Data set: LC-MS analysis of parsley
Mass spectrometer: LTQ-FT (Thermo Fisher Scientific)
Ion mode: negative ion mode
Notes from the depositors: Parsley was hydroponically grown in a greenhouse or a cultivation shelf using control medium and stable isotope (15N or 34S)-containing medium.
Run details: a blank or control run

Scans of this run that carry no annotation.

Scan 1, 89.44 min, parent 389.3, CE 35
• 227.4;0.025
• 343.2;0.044
• 371.3;1.000
• 372.3;0.127
• 373.3;0.115

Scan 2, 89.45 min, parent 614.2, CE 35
• 267.6;0.207
• 381.2;0.223
• 524.4;0.245
• 546.2;0.226
• 552.2;0.532
• 553.3;0.312
• 555.1;0.457
• 567.6;0.519
• 568.4;0.560
• 570.1;0.274
• 578.4;0.376
• 595.5;0.311
• 596.6;1.000
• 598.7;0.562

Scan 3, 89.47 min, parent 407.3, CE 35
• 343.3;0.052
• 389.3;1.000

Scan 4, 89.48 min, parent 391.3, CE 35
• 261.3;0.024
• 273.5;0.026
• 299.4;0.071
• 327.3;0.193
• 337.0;0.126
• 345.2;1.000
• 346.5;0.022
• 355.2;0.042
• 356.0;0.036
• 373.4;0.769
• 374.4;0.147
• 375.4;0.099
• 385.2;0.033
• 391.2;0.022

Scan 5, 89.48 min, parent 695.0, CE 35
• 618.4;0.033
• 631.1;1.000
• 649.0;0.032
• 651.0;0.031
• 676.4;0.042
• 677.2;0.039

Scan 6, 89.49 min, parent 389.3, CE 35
• 343.1;0.038
• 371.3;1.000
• 372.4;0.143
• 373.4;0.176

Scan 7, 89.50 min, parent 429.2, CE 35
• 283.5;0.109
• 293.0;0.107
• 325.4;0.219
• 339.4;1.000
• 341.3;0.923
• 343.2;0.643
• 345.2;0.142
• 355.4;0.207
• 357.4;0.156
• 385.2;0.146
• 393.2;0.312
• 409.1;0.252
• 411.3;0.618
• 412.9;0.340

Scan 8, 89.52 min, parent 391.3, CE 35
• 167.2;0.030
• 265.3;0.026
• 295.1;0.033
• 299.3;0.061
• 327.4;0.325
• 329.2;0.028
• 337.3;0.049
• 345.3;1.000
• 347.5;0.068
• 355.4;0.077
• 371.4;0.022
• 373.3;0.594
• 374.2;0.092
• 375.3;0.084

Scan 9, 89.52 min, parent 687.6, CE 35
• 339.3;0.031
• 355.0;0.039
• 453.2;0.031
• 533.0;0.034
• 591.4;0.030
• 639.8;0.047
• 641.2;0.171
• 641.9;1.000
• 644.7;0.065
• 654.3;0.044
• 669.4;0.093
• 671.2;0.109
• 672.2;0.034
• 687.7;0.091

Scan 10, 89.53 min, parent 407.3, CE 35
• 343.4;0.067
• 389.4;1.000

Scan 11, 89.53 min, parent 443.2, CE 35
• 293.0;0.118
• 337.2;0.280
• 353.4;0.284
• 370.7;0.149
• 371.6;0.099
• 375.0;0.129
• 381.3;0.161
• 387.4;1.000
• 388.3;0.076
• 389.4;0.198
• 397.4;0.101
• 399.3;0.090
• 425.1;0.190
• 426.0;0.092

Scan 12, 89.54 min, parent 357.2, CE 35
• 171.0;0.053
• 201.2;0.036
• 243.3;0.038
• 257.2;0.029
• 259.2;0.029
• 285.3;0.030
• 297.4;0.047
• 299.3;0.070
• 311.0;0.049
• 313.1;0.042
• 315.5;0.052
• 323.4;0.043
• 339.2;1.000
• 341.3;0.177

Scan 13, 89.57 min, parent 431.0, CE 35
• 169.0;1.000
• 170.0;0.098
• 231.0;0.222
• 231.9;0.036
• 281.0;0.888
• 282.1;0.385
• 321.3;0.040
• 340.4;0.031
• 373.5;0.042
• 394.3;0.045
• 413.5;0.104
• 414.8;0.058
• 417.3;0.055
• 431.1;0.122

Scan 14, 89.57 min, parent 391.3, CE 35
• 299.3;0.042
• 327.3;0.226
• 337.3;0.068
• 345.3;1.000
• 371.4;0.029
• 372.4;0.081
• 373.4;0.529
• 375.4;0.028

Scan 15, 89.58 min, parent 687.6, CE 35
• 357.1;0.028
• 515.7;0.063
• 615.4;0.035
• 619.2;0.028
• 632.6;0.034
• 640.8;0.103
• 641.8;1.000
• 643.6;0.078
• 649.4;0.045
• 651.0;0.041
• 669.3;0.108
• 670.4;0.094
• 678.7;0.056
• 687.7;0.042

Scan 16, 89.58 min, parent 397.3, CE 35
• 195.0;0.081
• 251.2;0.103
• 291.4;0.037
• 319.6;0.083
• 325.3;0.133
• 326.3;0.035
• 337.4;0.050
• 343.3;0.221
• 351.5;0.041
• 353.1;0.221
• 361.2;0.081
• 379.1;1.000
• 380.0;0.446
• 397.2;0.036

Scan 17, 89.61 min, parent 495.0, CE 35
• 431.1;1.000
• 432.1;0.844

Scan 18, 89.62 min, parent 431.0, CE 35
• 169.0;1.000
• 170.0;0.044
• 231.0;0.113
• 232.1;0.027
• 281.0;0.953
• 282.1;0.092
• 317.8;0.020
• 339.4;0.036
• 341.5;0.040
• 413.7;0.057
• 431.1;0.334

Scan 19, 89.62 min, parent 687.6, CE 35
• 389.3;0.032
• 406.8;0.026
• 451.4;0.036
• 573.6;0.027
• 594.5;0.031
• 613.9;0.042
• 628.0;0.026
• 641.1;0.111
• 641.8;1.000
• 643.6;0.083
• 649.7;0.040
• 668.5;0.039
• 669.6;0.043
• 671.1;0.106

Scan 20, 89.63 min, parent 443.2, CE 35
• 277.2;0.147
• 293.0;0.362
• 337.5;0.281
• 353.3;0.502
• 356.3;0.141
• 359.9;0.125
• 387.4;1.000
• 388.5;0.428
• 389.4;0.427
• 397.2;0.139
• 398.8;0.351
• 399.5;0.208
• 407.1;0.130
• 425.0;0.336

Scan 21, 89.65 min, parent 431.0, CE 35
• 169.0;0.949
• 219.2;0.062
• 231.0;0.114
• 232.3;0.037
• 281.1;1.000
• 339.4;0.036
• 412.8;0.073

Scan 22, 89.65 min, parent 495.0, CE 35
• 431.1;1.000

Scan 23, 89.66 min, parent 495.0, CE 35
• 431.1;1.000
• 432.1;0.461
• 457.3;0.021

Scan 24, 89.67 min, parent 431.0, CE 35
• 169.0;0.957
• 170.0;0.042
• 218.9;0.022
• 231.0;0.149
• 232.0;0.026
• 281.1;1.000
• 282.0;0.080
• 413.4;0.038
• 431.1;0.236

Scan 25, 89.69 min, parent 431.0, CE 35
• 169.0;0.816
• 219.0;0.046
• 231.0;0.147
• 281.0;1.000
• 282.2;0.110
• 289.3;0.021
• 342.0;0.035
• 362.1;0.031
• 414.9;0.028
• 431.2;0.075

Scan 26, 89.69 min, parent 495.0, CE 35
• 431.0;1.000

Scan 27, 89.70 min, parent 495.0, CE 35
• 431.1;1.000
• 432.1;0.616
• 477.3;0.026

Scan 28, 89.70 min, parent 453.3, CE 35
• 407.4;1.000
• 435.1;0.056

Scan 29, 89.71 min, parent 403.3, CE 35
• 148.9;0.112
• 227.3;0.107
• 229.3;0.119
• 285.3;0.058
• 308.9;0.058
• 339.5;0.419
• 357.2;0.409
• 367.0;0.075
• 369.4;0.175
• 371.1;0.165
• 385.3;1.000
• 386.3;0.117
• 387.5;0.527
• 399.1;0.079

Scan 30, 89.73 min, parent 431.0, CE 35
• 169.0;0.890
• 170.0;0.021
• 231.0;0.080
• 247.2;0.027
• 257.0;0.026
• 281.0;1.000
• 385.4;0.029
• 386.9;0.026
• 412.2;0.044

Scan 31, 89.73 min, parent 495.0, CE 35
• 431.0;1.000

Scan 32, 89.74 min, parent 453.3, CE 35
• 407.4;1.000
• 435.1;0.081

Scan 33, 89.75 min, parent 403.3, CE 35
• 148.9;0.162
• 187.0;0.075
• 261.1;0.073
• 317.3;0.064
• 318.9;0.117
• 336.0;0.058
• 339.3;0.770
• 357.1;0.601
• 359.5;0.214
• 367.5;0.102
• 375.8;0.060
• 385.0;1.000
• 385.7;0.204
• 387.4;0.792

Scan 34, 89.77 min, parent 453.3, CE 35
• 407.4;1.000
• 435.1;0.068

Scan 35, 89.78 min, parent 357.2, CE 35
• 172.9;0.037
• 201.2;0.036
• 243.1;0.041
• 263.2;0.053
• 271.3;0.031
• 285.3;0.065
• 297.4;0.084
• 299.4;0.047
• 313.2;0.038
• 315.3;0.055
• 321.4;0.036
• 323.3;0.077
• 339.3;1.000
• 341.3;0.158

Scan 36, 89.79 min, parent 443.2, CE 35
• 259.2;0.136
• 293.0;0.198
• 339.3;0.148
• 353.4;0.349
• 379.4;0.143
• 387.4;1.000
• 388.8;0.165
• 389.5;0.151
• 397.2;0.190
• 399.1;0.182
• 407.2;0.283
• 415.3;0.156
• 424.5;0.178
• 425.3;0.445

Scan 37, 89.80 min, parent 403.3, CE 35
• 153.2;0.050
• 174.3;0.059
• 215.1;0.064
• 218.0;0.069
• 323.0;0.049
• 329.5;0.066
• 339.3;0.745
• 340.6;0.048
• 357.2;0.360
• 359.4;0.237
• 385.3;1.000
• 387.4;0.632
• 395.2;0.054
• 403.3;0.130

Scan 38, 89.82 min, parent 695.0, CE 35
• 631.1;1.000
• 648.8;0.029
• 677.1;0.062

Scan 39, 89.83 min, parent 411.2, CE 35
• 281.3;0.126
• 339.4;1.000
• 349.3;0.174
• 352.9;0.175
• 354.0;0.079
• 357.3;0.292
• 365.1;0.071
• 367.4;0.250
• 375.2;0.081
• 391.2;0.119
• 392.6;0.264
• 393.3;0.283
• 395.2;0.133
• 411.1;0.083

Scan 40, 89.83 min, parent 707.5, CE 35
• 276.7;0.081
• 277.3;0.719
• 279.3;1.000
• 313.8;0.062
• 403.4;0.088
• 445.3;0.093
• 455.8;0.046
• 491.1;0.054
• 599.8;0.049
• 643.0;0.067
• 652.1;0.080
• 653.8;0.112
• 661.5;0.176
• 689.2;0.142

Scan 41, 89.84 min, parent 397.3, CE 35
• 251.1;0.403
• 308.9;0.115
• 313.5;0.133
• 325.4;0.766
• 329.0;0.094
• 333.5;0.138
• 337.4;0.101
• 343.3;1.000
• 351.4;0.192
• 353.2;0.482
• 354.0;0.271
• 361.3;0.209
• 379.1;0.834
• 380.0;0.518

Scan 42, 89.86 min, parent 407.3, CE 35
• 329.4;0.026
• 343.4;0.056
• 389.4;1.000

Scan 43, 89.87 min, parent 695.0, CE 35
• 429.4;0.035
• 631.1;1.000
• 677.6;0.053
• 694.7;0.086

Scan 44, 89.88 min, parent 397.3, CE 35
• 195.0;0.105
• 225.3;0.059
• 251.2;0.089
• 264.1;0.206
• 325.4;0.331
• 339.3;0.120
• 343.4;0.399
• 351.3;0.051
• 353.1;0.244
• 355.1;0.079
• 361.0;0.108
• 379.1;1.000
• 380.0;0.337
• 383.0;0.049

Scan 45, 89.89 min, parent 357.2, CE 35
• 215.2;0.030
• 241.0;0.024
• 243.3;0.038
• 257.3;0.029
• 263.3;0.023
• 269.1;0.023
• 271.3;0.061
• 285.3;0.096
• 299.3;0.105
• 313.3;0.058
• 315.3;0.038
• 323.3;0.046
• 339.2;1.000
• 341.4;0.161

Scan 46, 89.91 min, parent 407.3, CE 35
• 343.4;0.059
• 389.4;1.000

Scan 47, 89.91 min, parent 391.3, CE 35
• 293.4;0.025
• 299.2;0.093
• 327.3;0.302
• 330.5;0.031
• 337.4;0.105
• 345.2;1.000
• 346.9;0.021
• 347.5;0.024
• 355.3;0.026
• 371.3;0.044
• 373.3;0.630
• 374.4;0.106
• 375.4;0.067

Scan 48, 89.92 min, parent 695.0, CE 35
• 631.1;1.000
• 649.1;0.040
• 650.7;0.040
• 676.3;0.022
• 676.9;0.021
• 694.9;0.089

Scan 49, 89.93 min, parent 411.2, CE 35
• 319.3;0.067
• 339.4;1.000
• 353.2;0.073
• 355.2;0.067
• 357.4;0.201
• 365.1;0.122
• 367.2;0.332
• 375.2;0.212
• 390.0;0.124
• 390.9;0.073
• 392.6;0.157
• 393.2;0.199
• 394.0;0.069
• 395.0;0.206

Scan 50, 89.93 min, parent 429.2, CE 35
• 323.5;0.171
• 325.3;0.138
• 339.4;1.000
• 341.3;0.395
• 343.1;0.478
• 383.1;0.266
• 384.2;0.141
• 385.3;0.360
• 392.9;0.130
• 400.5;0.241
• 409.1;0.672
• 410.5;0.238
• 411.2;0.519
• 413.5;0.160

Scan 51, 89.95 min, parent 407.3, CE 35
• 329.5;0.023
• 343.3;0.069
• 389.3;1.000

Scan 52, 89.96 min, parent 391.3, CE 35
• 299.4;0.061
• 327.4;0.164
• 337.3;0.074
• 345.3;1.000
• 355.2;0.043
• 372.7;0.030
• 373.4;0.452
• 374.4;0.044

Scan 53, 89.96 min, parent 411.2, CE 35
• 281.3;0.179
• 305.3;0.119
• 339.3;1.000
• 351.3;0.089
• 353.0;0.122
• 357.4;0.403
• 367.2;0.510
• 371.2;0.116
• 375.1;0.107
• 390.3;0.256
• 392.3;0.690
• 393.4;0.472
• 394.1;0.098
• 395.1;0.321

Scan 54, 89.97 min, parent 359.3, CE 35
• 341.3;1.000
• 343.2;0.028

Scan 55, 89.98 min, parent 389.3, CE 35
• 343.3;0.039
• 371.3;1.000
• 372.4;0.130
• 373.3;0.110

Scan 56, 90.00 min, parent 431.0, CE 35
• 169.0;1.000
• 170.1;0.110
• 231.1;0.131
• 261.0;0.071
• 281.1;0.879
• 282.1;0.209
• 339.3;0.055
• 357.8;0.083
• 385.7;0.102
• 395.7;0.081
• 404.4;0.057
• 413.3;0.469
• 414.1;0.098
• 431.3;0.237

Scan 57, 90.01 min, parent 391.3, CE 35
• 299.2;0.032
• 316.9;0.022
• 323.0;0.026
• 327.3;0.187
• 337.2;0.129
• 345.2;1.000
• 347.1;0.022
• 363.3;0.023
• 372.8;0.127
• 373.4;0.353
• 374.3;0.080
• 375.3;0.029

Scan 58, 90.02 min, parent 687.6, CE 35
• 485.0;0.024
• 559.2;0.081
• 560.3;0.028
• 615.2;0.031
• 641.6;1.000
• 643.2;0.030
• 643.8;0.037
• 651.3;0.049
• 669.0;0.164
• 669.7;0.062
• 670.3;0.034
• 671.1;0.025
• 678.6;0.031
• 687.8;0.029

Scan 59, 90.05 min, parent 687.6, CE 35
• 311.1;0.038
• 325.2;0.039
• 373.0;0.051
• 604.0;0.041
• 612.5;0.075
• 615.3;0.036
• 623.1;0.038
• 641.8;1.000
• 643.4;0.040
• 658.9;0.042
• 668.3;0.048
• 669.1;0.154
• 670.5;0.101
• 687.3;0.046

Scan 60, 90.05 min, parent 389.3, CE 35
• 343.3;0.028
• 371.3;1.000
• 372.3;0.119
• 373.4;0.121
• 374.4;0.022

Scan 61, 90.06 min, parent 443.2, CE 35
• 225.2;0.118
• 293.1;0.291
• 317.2;0.129
• 335.0;0.129
• 337.5;0.175
• 353.5;0.555
• 370.9;0.473
• 387.5;1.000
• 389.4;0.305
• 396.8;0.189
• 397.5;0.172
• 399.3;0.305
• 407.3;0.255
• 424.9;0.604

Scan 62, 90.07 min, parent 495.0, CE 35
• 431.0;0.217
• 432.1;1.000
• 451.6;0.027
• 457.4;0.088
• 458.5;0.045
• 459.4;0.048
• 477.5;0.099
• 478.7;0.023

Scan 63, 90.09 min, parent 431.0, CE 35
• 169.0;0.931
• 231.0;0.146
• 281.1;1.000
• 282.1;0.043
• 339.5;0.055
• 340.3;0.057
• 341.2;0.039
• 342.5;0.056
• 344.5;0.040
• 403.4;0.044
• 412.3;0.043
• 413.3;0.111
• 414.2;0.052
• 431.1;0.083

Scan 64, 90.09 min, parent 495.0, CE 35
• 431.1;1.000

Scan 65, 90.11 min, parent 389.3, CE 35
• 343.4;0.033
• 371.3;1.000
• 372.3;0.115
• 373.3;0.121

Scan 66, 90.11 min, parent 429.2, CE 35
• 230.9;0.123
• 255.2;0.089
• 339.3;1.000
• 341.3;0.717
• 343.0;0.500
• 357.1;0.286
• 365.3;0.099
• 383.1;0.146
• 385.2;0.115
• 386.0;0.140
• 393.2;0.235
• 408.9;0.142
• 411.1;0.926
• 413.0;0.182

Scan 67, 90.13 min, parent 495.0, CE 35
• 431.1;1.000
• 456.2;0.027
• 458.4;0.020

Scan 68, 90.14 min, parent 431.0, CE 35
• 169.0;0.894
• 219.0;0.038
• 231.0;0.145
• 281.1;1.000
• 282.0;0.034
• 326.1;0.028
• 339.2;0.044
• 387.5;0.084
• 395.3;0.029
• 411.6;0.037
• 412.4;0.117
• 413.3;0.139
• 414.2;0.024
• 430.9;0.065

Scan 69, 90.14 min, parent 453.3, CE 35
• 407.3;1.000
• 435.1;0.038

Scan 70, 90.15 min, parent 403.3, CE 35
• 265.4;0.067
• 273.4;0.095
• 281.1;0.090
• 311.4;0.190
• 313.2;0.070
• 321.3;0.086
• 327.3;0.067
• 339.3;0.604
• 349.3;0.100
• 357.3;0.329
• 359.2;0.563
• 385.3;0.913
• 386.1;0.128
• 387.6;1.000

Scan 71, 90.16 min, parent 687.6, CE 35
• 559.3;0.111
• 567.3;0.022
• 587.9;0.056
• 613.5;0.051
• 629.1;0.046
• 641.7;1.000
• 669.1;0.117
• 670.5;0.052
• 687.2;0.076
• 687.9;0.052

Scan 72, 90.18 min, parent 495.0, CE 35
• 431.0;1.000

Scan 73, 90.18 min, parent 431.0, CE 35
• 168.9;0.884
• 219.0;0.093
• 230.9;0.092
• 281.1;1.000
• 304.9;0.040
• 339.4;0.102
• 341.4;0.043
• 342.3;0.122
• 363.1;0.042
• 386.3;0.088
• 394.9;0.071
• 412.3;0.198
• 413.2;0.054
• 415.4;0.084

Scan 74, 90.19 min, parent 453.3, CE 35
• 407.4;1.000
• 435.0;0.043

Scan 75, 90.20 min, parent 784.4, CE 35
• 440.7;0.029
• 454.2;1.000
• 455.3;0.640
• 518.5;0.025
• 712.7;0.025
• 718.6;0.027
• 728.5;0.045
• 738.8;0.035
• 748.3;0.080
• 749.5;0.215
• 750.4;0.031
• 753.4;0.044
• 759.8;0.066
• 767.4;0.144

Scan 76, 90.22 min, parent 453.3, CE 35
• 407.4;1.000
• 435.1;0.054

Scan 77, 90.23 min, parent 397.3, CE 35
• 251.2;0.349
• 263.1;0.083
• 264.1;0.085
• 311.6;0.077
• 317.4;0.083
• 325.6;0.180
• 335.4;0.112
• 343.3;1.000
• 351.4;0.090
• 353.0;0.165
• 354.3;0.079
• 361.7;0.129
• 379.0;0.678
• 380.0;0.439

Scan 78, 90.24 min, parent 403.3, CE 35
• 132.8;0.057
• 149.0;0.082
• 229.2;0.052
• 297.7;0.047
• 339.2;0.523
• 340.5;0.104
• 357.1;0.318
• 358.9;0.316
• 359.9;0.069
• 371.3;0.072
• 375.7;0.083
• 384.8;0.536
• 385.5;1.000
• 387.3;0.703

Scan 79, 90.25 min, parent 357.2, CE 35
• 171.1;0.027
• 201.1;0.028
• 215.2;0.065
• 229.1;0.034
• 243.3;0.048
• 271.1;0.074
• 285.2;0.036
• 297.3;0.062
• 299.4;0.060
• 313.3;0.049
• 315.3;0.072
• 323.4;0.066
• 339.3;1.000
• 341.4;0.161

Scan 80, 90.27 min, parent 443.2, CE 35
• 313.3;0.122
• 337.3;0.198
• 353.3;0.294
• 371.5;0.082
• 375.1;0.085
• 387.5;1.000
• 389.5;0.230
• 398.9;0.247
• 399.6;0.194
• 400.2;0.099
• 407.3;0.083
• 415.4;0.092
• 424.2;0.140
• 425.3;0.197

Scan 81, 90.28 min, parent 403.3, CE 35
• 151.0;0.053
• 158.9;0.091
• 207.4;0.084
• 297.9;0.059
• 339.3;0.299
• 357.0;0.260
• 358.7;0.208
• 359.5;0.153
• 363.1;0.074
• 367.3;0.094
• 369.6;0.065
• 371.4;0.265
• 385.3;1.000
• 387.5;0.776

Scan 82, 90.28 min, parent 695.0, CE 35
• 628.6;0.020
• 631.1;1.000
• 649.0;0.039
• 650.5;0.021
• 676.5;0.041
• 677.6;0.050
• 686.6;0.022
• 694.7;0.062

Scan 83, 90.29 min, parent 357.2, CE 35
• 171.1;0.030
• 187.1;0.035
• 229.2;0.058
• 243.2;0.069
• 255.2;0.033
• 257.3;0.053
• 271.4;0.042
• 285.3;0.035
• 297.2;0.033
• 299.2;0.040
• 313.2;0.050
• 323.3;0.061
• 339.3;1.000
• 341.4;0.204

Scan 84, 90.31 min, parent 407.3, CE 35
• 329.4;0.021
• 343.3;0.065
• 389.3;1.000

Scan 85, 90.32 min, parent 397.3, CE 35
• 172.8;0.088
• 250.7;0.167
• 251.4;0.061
• 264.2;0.084
• 325.3;0.170
• 329.3;0.051
• 335.4;0.061
• 343.4;0.510
• 353.5;0.182
• 354.3;0.196
• 361.0;0.109
• 377.5;0.057
• 379.2;1.000
• 380.1;0.201

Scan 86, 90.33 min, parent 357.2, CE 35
• 215.0;0.051
• 229.1;0.055
• 243.2;0.034
• 257.4;0.042
• 271.2;0.056
• 285.3;0.071
• 297.3;0.082
• 299.2;0.046
• 311.1;0.034
• 315.2;0.073
• 321.5;0.029
• 323.4;0.052
• 339.3;1.000
• 341.4;0.189

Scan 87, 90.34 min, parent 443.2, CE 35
• 293.0;0.249
• 311.0;0.134
• 335.4;0.096
• 353.3;0.315
• 355.3;0.121
• 371.2;0.146
• 375.2;0.139
• 387.4;1.000
• 388.3;0.152
• 389.2;0.355
• 397.0;0.277
• 398.9;0.093
• 407.5;0.189
• 425.0;0.676

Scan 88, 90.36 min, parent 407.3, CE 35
• 311.1;0.020
• 329.3;0.022
• 343.4;0.057
• 389.4;1.000

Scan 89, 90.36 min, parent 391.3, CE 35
• 311.0;0.028
• 327.4;0.167
• 337.4;0.052
• 345.3;1.000
• 346.9;0.037
• 349.0;0.020
• 352.8;0.024
• 354.5;0.021
• 371.3;0.035
• 373.4;0.562
• 374.3;0.038

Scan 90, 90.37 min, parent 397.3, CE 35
• 251.0;0.110
• 264.2;0.070
• 325.3;0.279
• 329.0;0.064
• 335.4;0.136
• 343.3;0.527
• 351.3;0.077
• 353.3;0.289
• 354.1;0.093
• 359.0;0.103
• 361.9;0.120
• 377.3;0.094
• 379.1;1.000
• 380.0;0.539

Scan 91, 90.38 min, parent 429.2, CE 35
• 263.3;0.312
• 301.1;0.129
• 313.4;0.172
• 325.3;0.449
• 327.4;0.209
• 339.3;0.739
• 341.4;0.716
• 343.4;0.173
• 355.3;0.139
• 357.1;0.176
• 385.2;0.305
• 400.9;0.122
• 411.2;1.000
• 413.2;0.557
